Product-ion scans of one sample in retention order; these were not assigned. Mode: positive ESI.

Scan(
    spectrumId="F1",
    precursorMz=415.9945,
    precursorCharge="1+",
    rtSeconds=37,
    masses=[415.9947, 372.0053, 371.2407, 328.0128, 327.0069, 318.0302, 302.0358, 292.0505, 286.1291, 274.0403, 273.0279, 272.0247, 259.0529, 245.1135, 209.1288, 208.0607, 182.0452, 175.1194, 166.0864, 164.0707, 138.0551, 125.0711, 116.0707],
    heights=[19, 8, 18, 18, 100, 16, 6, 4, 24, 28, 5, 57, 4, 4, 24, 4, 10, 9, 4, 4, 5, 4, 7]
)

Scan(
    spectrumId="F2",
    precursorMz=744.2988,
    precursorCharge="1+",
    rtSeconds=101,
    masses=[744.2991, 700.3083, 654.3032, 641.2915, 640.2886, 638.3052, 622.2810, 615.2750, 614.2727, 599.2618, 597.2476, 496.1621, 468.1685, 414.1567],
    heights=[20, 8, 17, 20, 100, 5, 5, 6, 38, 5, 5, 26, 5, 28]
)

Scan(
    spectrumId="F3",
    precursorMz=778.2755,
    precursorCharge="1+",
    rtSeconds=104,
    masses=[741.3084, 734.2951, 724.2994, 723.2969, 706.2898, 705.2864, 693.2863, 657.2863, 639.2770, 628.2784, 627.2763, 616.2784, 615.2761, 614.2733, 598.2497, 597.2465, 579.2360, 497.1645, 496.1620, 415.1595, 414.1566],
    heights=[5, 13, 12, 21, 6, 13, 6, 8, 6, 6, 13, 16, 40, 11, 20, 100, 5, 4, 9, 4, 12]
)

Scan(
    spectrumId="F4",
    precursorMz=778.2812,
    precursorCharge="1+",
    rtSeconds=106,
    masses=[734.2944, 724.2997, 723.2966, 705.2872, 657.2873, 627.2758, 616.2780, 615.2761, 614.2734, 598.2493, 597.2466, 579.2374, 496.1620, 414.1567],
    heights=[14, 6, 10, 6, 4, 7, 10, 22, 6, 20, 100, 4, 8, 10]
)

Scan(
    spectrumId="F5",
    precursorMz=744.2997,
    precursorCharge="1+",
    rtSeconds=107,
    masses=[744.2993, 700.3091, 654.3046, 641.2916, 640.2888, 638.3096, 615.2761, 614.2729, 599.2612, 597.2457, 514.1718, 496.1620, 468.1671, 442.1511, 414.1566],
    heights=[29, 5, 18, 20, 100, 9, 8, 42, 5, 4, 7, 33, 5, 5, 25]
)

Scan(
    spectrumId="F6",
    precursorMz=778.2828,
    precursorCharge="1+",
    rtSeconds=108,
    masses=[734.2946, 723.2969, 705.2867, 616.2780, 615.2761, 598.2496, 597.2466, 496.1620, 414.1566],
    heights=[15, 6, 4, 5, 14, 20, 100, 7, 10]
)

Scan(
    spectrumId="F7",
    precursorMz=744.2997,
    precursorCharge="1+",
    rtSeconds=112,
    masses=[744.2985, 654.3044, 641.2922, 640.2886, 638.3105, 615.2764, 614.2728, 599.2617, 597.2455, 514.1716, 496.1620, 414.1566],
    heights=[27, 14, 18, 100, 8, 7, 44, 5, 8, 6, 32, 27]
)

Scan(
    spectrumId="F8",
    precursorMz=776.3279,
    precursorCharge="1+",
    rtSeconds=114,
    masses=[776.3224, 740.3047, 723.2976, 722.2946, 705.2869, 704.2840, 692.2834, 680.2823, 656.2845, 638.2726, 627.2757, 626.2731, 615.2761, 614.2731, 595.2518, 496.1621, 414.1572],
    heights=[8, 8, 12, 43, 6, 24, 14, 5, 17, 13, 5, 24, 18, 100, 9, 11, 10]
)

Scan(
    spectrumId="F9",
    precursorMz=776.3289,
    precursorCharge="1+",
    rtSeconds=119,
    masses=[776.3245, 758.3133, 740.3046, 723.2967, 722.2946, 705.2866, 704.2838, 693.2859, 692.2836, 680.2831, 657.2842, 656.2833, 638.2734, 627.2765, 626.2734, 615.2761, 614.2732, 597.2461, 595.2504, 514.1731, 496.1628, 414.1566],
    heights=[5, 7, 8, 11, 45, 4, 24, 4, 14, 4, 4, 19, 13, 6, 22, 19, 100, 5, 6, 4, 10, 9]
)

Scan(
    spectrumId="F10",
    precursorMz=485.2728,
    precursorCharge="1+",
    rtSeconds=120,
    masses=[485.2725, 372.2444, 371.2409, 354.2141, 310.1765, 197.0924, 175.1193],
    heights=[6, 11, 100, 4, 7, 7, 14]
)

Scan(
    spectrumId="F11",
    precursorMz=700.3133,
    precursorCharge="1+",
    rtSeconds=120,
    masses=[700.3104, 682.2990, 656.2732, 655.2707, 654.2679, 640.2899, 598.2484, 597.2477, 538.2272, 537.2256, 514.1737, 497.1657, 496.1623, 441.1795, 415.1599, 414.1566, 170.1179],
    heights=[100, 3, 7, 46, 58, 8, 3, 11, 2, 5, 3, 3, 17, 2, 2, 18, 2]
)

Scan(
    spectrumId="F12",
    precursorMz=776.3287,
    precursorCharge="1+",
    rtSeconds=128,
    masses=[776.3234, 758.3094, 740.3058, 723.2964, 722.2943, 705.2880, 704.2846, 692.2849, 680.2813, 656.2821, 639.2748, 638.2747, 627.2767, 626.2743, 615.2748, 614.2729, 597.2446, 496.1646, 414.1567, 243.1344, 189.0874],
    heights=[9, 6, 11, 12, 49, 8, 30, 16, 6, 22, 5, 13, 8, 30, 18, 100, 5, 16, 13, 5, 5]
)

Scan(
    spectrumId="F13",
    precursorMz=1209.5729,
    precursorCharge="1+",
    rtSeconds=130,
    masses=[1200.0867, 1078.5217, 993.4874, 831.4374, 794.5706, 729.8757, 705.4020, 670.3875, 669.3828, 651.3711, 639.3719, 561.3617, 443.2511, 427.2557, 409.2457, 401.2409, 397.2454, 389.1931, 361.2461, 319.2353, 309.1450, 243.1344, 227.1393, 209.1289, 201.1236, 185.1293, 166.0877, 131.8622],
    heights=[5, 5, 6, 9, 5, 6, 7, 11, 74, 9, 29, 18, 26, 50, 24, 11, 19, 7, 7, 8, 8, 100, 24, 5, 59, 5, 5, 5]
)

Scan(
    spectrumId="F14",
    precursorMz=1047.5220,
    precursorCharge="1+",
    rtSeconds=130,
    masses=[1029.5133, 993.4863, 831.4383, 705.4030, 670.3860, 669.3829, 651.3721, 640.3762, 639.3726, 561.3614, 443.2507, 427.2559, 409.2451, 401.2405, 397.2454, 309.1454, 243.1344, 227.1394, 201.1237, 197.1288, 183.1128, 102.0915],
    heights=[9, 5, 6, 5, 14, 64, 7, 4, 22, 13, 29, 42, 19, 10, 13, 4, 100, 18, 41, 6, 4, 5]
)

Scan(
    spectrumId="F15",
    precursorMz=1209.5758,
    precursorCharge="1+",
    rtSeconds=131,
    masses=[1191.5494, 1167.6840, 997.8468, 670.3857, 669.3823, 651.3718, 639.3713, 581.4910, 561.3613, 510.9408, 443.2510, 427.2557, 410.2495, 409.2453, 401.2401, 398.7003, 397.2454, 309.1446, 279.1331, 243.1345, 227.1395, 201.1235, 197.1288, 109.8830, 103.9374, 102.0915],
    heights=[11, 7, 6, 7, 83, 11, 24, 6, 16, 5, 33, 49, 7, 17, 7, 7, 8, 9, 6, 100, 22, 54, 6, 5, 5, 9]
)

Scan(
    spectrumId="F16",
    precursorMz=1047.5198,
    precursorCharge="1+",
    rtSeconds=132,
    masses=[1047.5260, 1029.5104, 993.4818, 831.4332, 705.4035, 670.3846, 669.3827, 651.3702, 640.3745, 639.3721, 561.3609, 444.2539, 443.2506, 427.2556, 409.2451, 401.2402, 397.2453, 319.2350, 309.1452, 279.1342, 243.1343, 227.1393, 201.1235, 197.1287, 183.1131, 165.1026, 102.0915],
    heights=[5, 9, 4, 6, 5, 12, 70, 11, 5, 27, 14, 4, 31, 38, 20, 9, 15, 5, 5, 5, 100, 23, 46, 7, 4, 4, 6]
)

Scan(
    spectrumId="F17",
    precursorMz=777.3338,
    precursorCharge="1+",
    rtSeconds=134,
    masses=[723.2966, 722.2938, 705.2856, 704.2839, 692.2812, 657.2882, 656.2817, 638.2733, 627.2767, 626.2729, 615.2762, 614.2729, 610.2775, 598.2815, 597.2471, 593.2743, 496.1609, 465.1801, 463.1641, 414.1563, 409.1530, 383.1739, 364.1324, 314.0808, 299.0696, 298.0853, 246.1337, 217.0637],
    heights=[39, 38, 21, 17, 16, 13, 17, 15, 14, 17, 72, 100, 23, 18, 29, 12, 18, 36, 25, 18, 13, 15, 17, 12, 39, 31, 22, 24]
)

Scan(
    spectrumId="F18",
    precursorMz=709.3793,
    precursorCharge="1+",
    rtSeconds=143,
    masses=[692.2828, 666.3907, 665.3878, 623.3772, 621.3975, 521.2617, 505.2666, 439.2557, 423.2608, 388.2238, 243.1344, 227.1393, 201.1235, 168.1022],
    heights=[6, 26, 100, 5, 5, 4, 12, 12, 22, 7, 9, 7, 10, 8]
)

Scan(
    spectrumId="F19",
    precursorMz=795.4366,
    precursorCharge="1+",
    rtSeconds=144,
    masses=[715.4230, 698.4149, 697.4141, 679.4029, 667.4023, 587.3771, 535.2988, 473.2975, 443.2511, 401.2401, 391.2556, 345.2508, 335.1812, 244.1379, 243.1344, 227.1393, 202.1270, 201.1236, 183.1131, 102.0914],
    heights=[6, 4, 22, 6, 7, 7, 8, 6, 14, 6, 11, 10, 4, 8, 100, 7, 4, 52, 5, 6]
)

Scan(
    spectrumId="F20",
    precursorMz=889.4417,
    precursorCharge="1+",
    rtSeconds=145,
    masses=[846.4538, 845.4512, 803.4408, 685.3306, 604.3295, 603.3245, 568.2874, 243.1343, 201.1234],
    heights=[23, 100, 5, 12, 4, 33, 10, 7, 5]
)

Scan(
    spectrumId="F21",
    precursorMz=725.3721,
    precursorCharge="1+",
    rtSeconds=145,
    masses=[638.3959, 637.3929, 577.3716, 395.2660, 377.2553, 243.1343, 201.1236],
    heights=[20, 100, 7, 6, 16, 32, 30]
)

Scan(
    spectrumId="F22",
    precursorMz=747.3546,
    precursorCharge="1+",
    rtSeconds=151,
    masses=[703.3648, 567.3201, 566.3171, 506.2956, 483.2434, 383.2274, 306.1793, 283.1270, 183.1108],
    heights=[10, 20, 100, 6, 7, 4, 7, 6, 5]
)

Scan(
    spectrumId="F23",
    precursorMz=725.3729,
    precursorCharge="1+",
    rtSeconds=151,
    masses=[682.3860, 681.3829, 639.3722, 521.2612, 440.2591, 439.2558, 404.2186, 243.1344, 201.1236, 184.0971, 166.0865],
    heights=[21, 100, 7, 19, 6, 44, 13, 12, 15, 5, 6]
)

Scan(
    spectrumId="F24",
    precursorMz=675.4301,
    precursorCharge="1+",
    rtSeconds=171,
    masses=[675.4299, 443.2512, 434.3064, 433.3030, 401.2404, 387.2973, 361.2449, 244.1380, 243.1344, 233.1863, 232.1661, 202.1272, 201.1236, 165.1026, 102.0914],
    heights=[11, 9, 7, 51, 8, 5, 5, 9, 100, 19, 8, 4, 55, 4, 7]
)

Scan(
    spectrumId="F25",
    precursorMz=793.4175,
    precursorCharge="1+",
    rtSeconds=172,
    masses=[551.2943, 443.2507, 401.2404, 351.1767, 244.1377, 243.1344, 236.1132, 201.1236, 183.1130, 165.1025, 144.1021],
    heights=[12, 7, 7, 23, 9, 100, 14, 50, 5, 5, 4]
)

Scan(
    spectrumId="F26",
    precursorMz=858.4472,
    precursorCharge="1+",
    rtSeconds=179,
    masses=[616.3196, 498.2093, 443.2506, 417.2066, 416.2034, 401.2397, 244.1378, 243.1344, 201.1236],
    heights=[16, 5, 8, 9, 100, 7, 5, 86, 35]
)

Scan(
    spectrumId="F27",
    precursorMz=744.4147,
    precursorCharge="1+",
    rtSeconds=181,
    masses=[502.2880, 443.2507, 401.2402, 384.1768, 303.1748, 302.1715, 244.1381, 243.1343, 201.1236, 183.1130, 165.1025],
    heights=[22, 9, 7, 8, 4, 60, 6, 100, 47, 4, 4]
)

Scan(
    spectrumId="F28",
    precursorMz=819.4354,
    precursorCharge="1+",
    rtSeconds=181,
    masses=[577.3085, 443.2508, 401.2405, 378.1964, 377.1925, 244.1382, 243.1343, 201.1236, 165.1025],
    heights=[12, 6, 7, 4, 49, 6, 100, 58, 4]
)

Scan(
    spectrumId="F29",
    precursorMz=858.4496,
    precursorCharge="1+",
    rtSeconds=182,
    masses=[616.3195, 498.2090, 443.2504, 417.2067, 416.2032, 401.2397, 244.1381, 243.1343, 201.1235],
    heights=[17, 5, 9, 9, 100, 8, 7, 82, 32]
)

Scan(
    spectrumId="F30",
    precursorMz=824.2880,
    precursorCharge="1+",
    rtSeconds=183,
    masses=[824.2916, 807.2812, 806.2782, 780.2984, 762.2881, 744.2778, 693.3218, 692.3169, 566.3178, 564.1528, 547.1475, 497.1645, 496.1621, 468.1675, 441.1583, 414.1570, 397.1292, 315.0645, 299.0698, 243.1340, 201.1233],
    heights=[17, 5, 23, 6, 15, 8, 4, 10, 4, 8, 5, 12, 100, 18, 4, 30, 19, 4, 5, 18, 14]
)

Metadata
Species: Streptomyces sp. BK340
Acquired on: Q Exactive
Study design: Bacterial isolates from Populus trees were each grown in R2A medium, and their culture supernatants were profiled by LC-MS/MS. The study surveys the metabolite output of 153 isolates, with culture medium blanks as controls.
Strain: Streptomyces sp. BK340
Extract: methanol-water (1:1)
Method: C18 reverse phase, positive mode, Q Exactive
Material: culture supernatant
Medium: R2A
Data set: Populus trees 153 microbial isolates
Tags: Populus tree, Plant-microbiome
